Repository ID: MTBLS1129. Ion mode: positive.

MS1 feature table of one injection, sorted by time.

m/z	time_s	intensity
198.940	271	1.2e4
188.919	271	1.0e4
273.955	271	8.8e3
280.100	271	8.3e3
101.951	271	7.1e3
255.945	272	1.6e4
557.220	273	5.1e3
257.979	273	4.5e3
464.282	274	9.4e3
538.249	274	6.0e3
287.173	276	1.1e4
231.907	277	5.8e3
367.135	277	7.8e3
301.075	277	5.0e3
250.177	278	9.2e3
158.154	279	7.2e4
279.092	279	9.6e3
257.975	279	4.6e3
143.996	280	3.8e4
128.019	280	1.2e4
362.192	280	5.2e3
160.987	281	6.9e3
225.195	283	3.2e4
344.212	283	4.6e3
292.153	284	4.4e4
156.041	287	5.0e3
260.166	287	4.6e3
359.289	287	6.2e3
369.106	288	4.8e4
385.079	288	8.9e3
315.096	288	5.2e3
373.273	290	3.5e4
244.638	290	9.7e3
353.157	290	9.6e3
224.124	290	7.4e3
447.240	290	6.8e3
493.245	290	6.1e3
431.278	290	5.6e3
97.992	291	3.5e4
232.927	291	8.3e3
309.131	291	2.6e4
272.933	292	9.0e3
123.040	292	1.0e4
299.183	294	3.2e4
488.267	294	1.5e4
472.302	294	1.3e4
432.309	294	9.2e3
244.638	294	5.5e3
230.249	296	4.4e4
126.989	296	4.7e3
184.002	298	9.7e3
290.268	298	4.0e4
616.177	299	4.9e4
288.291	299	9.1e3
385.305	299	8.2e3
488.267	300	2.3e4
432.310	300	1.7e4
244.638	300	8.1e3
473.302	300	4.7e3
280.099	301	7.7e3
151.035	301	6.0e3
158.027	301	1.8e4
265.153	301	6.3e3
272.257	303	8.0e3
254.249	303	5.8e3
130.967	303	2.3e4
139.017	303	6.2e3
200.238	305	6.2e4
282.907	305	4.5e3
288.291	306	3.8e4
443.233	306	6.7e3
491.228	306	4.2e4
215.158	306	3.2e4
128.951	306	1.3e4
535.205	306	1.1e4
318.107	307	1.0e4
142.976	307	2.2e4
239.966	309	9.8e3
254.249	310	1.3e4
158.961	310	8.6e3
348.990	310	4.6e3
214.252	311	1.6e4
272.933	311	8.4e3
327.178	311	5.1e3
169.046	312	4.6e3
256.299	313	5.8e3
230.246	314	2.0e4
344.281	315	7.2e3
238.216	317	4.9e3
255.945	317	1.6e4
112.978	318	1.2e4
174.127	320	1.8e4
280.263	320	3.9e4
298.275	320	6.5e3
324.236	322	1.0e4
239.969	322	9.0e3
134.117	324	6.8e3
453.169	325	5.9e3
415.212	325	5.7e3
437.193	325	1.8e4
514.318	325	4.8e3
346.199	327	4.4e4
362.173	327	5.0e3
159.076	327	6.0e3
307.128	327	5.7e3
429.368	327	3.8e4
459.465	327	2.6e4
238.109	327	1.4e4
325.138	327	7.0e3
268.261	328	6.3e3
288.200	328	1.5e4
293.210	330	7.1e3
468.309	330	1.6e4
395.325	330	6.1e3
457.231	330	4.7e3
279.097	331	4.0e4
298.046	331	2.3e4
362.890	331	2.2e4
214.090	331	3.9e4
167.012	331	1.6e4
302.305	331	4.4e4
539.209	331	1.4e4
110.008	331	9.7e3
357.279	332	3.8e4
531.266	332	6.1e3
318.301	333	1.4e4
272.200	333	1.2e4
258.278	333	5.1e3
288.200	334	1.9e4
198.940	334	5.8e3
627.534	335	5.0e3
61.008	335	4.8e3
426.262	336	1.3e4
455.385	336	1.3e4
359.239	337	7.3e4
382.316	337	1.1e4
175.132	337	5.9e3
321.129	337	1.1e4
149.060	337	1.1e4
468.531	337	6.8e3
262.637	337	5.8e3
353.078	337	5.0e3
104.106	338	4.4e4
253.633	338	3.1e4
490.290	338	2.7e4
552.262	338	1.4e4
295.608	338	6.1e3
492.309	338	1.5e4
357.279	339	3.3e4
263.201	339	1.3e4
282.277	339	9.7e3
236.640	339	5.4e3
282.281	339	9.9e3
518.322	340	7.5e3
272.933	341	8.0e3
350.254	341	5.2e3
266.641	341	4.9e3
239.969	342	7.9e3
228.270	343	4.0e4
289.143	344	6.7e4
300.291	345	7.0e4
284.292	345	3.4e4
266.284	345	1.1e4
264.268	345	1.1e4
149.060	345	9.6e3
518.324	345	7.8e3
384.241	345	6.2e3
282.583	345	5.1e3
322.270	345	2.3e4
252.269	345	1.5e4
410.265	346	8.9e3
311.258	346	4.5e3
452.278	347	6.7e4
474.256	347	6.7e3
245.615	347	6.2e3
490.223	347	6.2e3
447.179	347	5.6e3
416.337	347	7.8e3
516.307	348	4.6e4
578.276	348	2.1e4
494.549	348	1.8e4
308.615	348	9.4e3
258.650	348	5.3e3
267.143	348	1.5e4
374.316	348	1.4e4
478.291	348	1.0e4
595.264	348	5.4e3
396.302	348	5.4e3
242.282	349	1.2e4
255.193	350	3.2e4
482.323	350	1.2e4
502.292	350	9.8e3
398.317	350	4.9e3
372.309	350	5.0e4
277.236	351	1.2e4
361.272	351	5.8e3
304.300	351	7.9e3
258.278	351	5.8e3
343.245	352	3.8e4
321.263	352	2.1e4
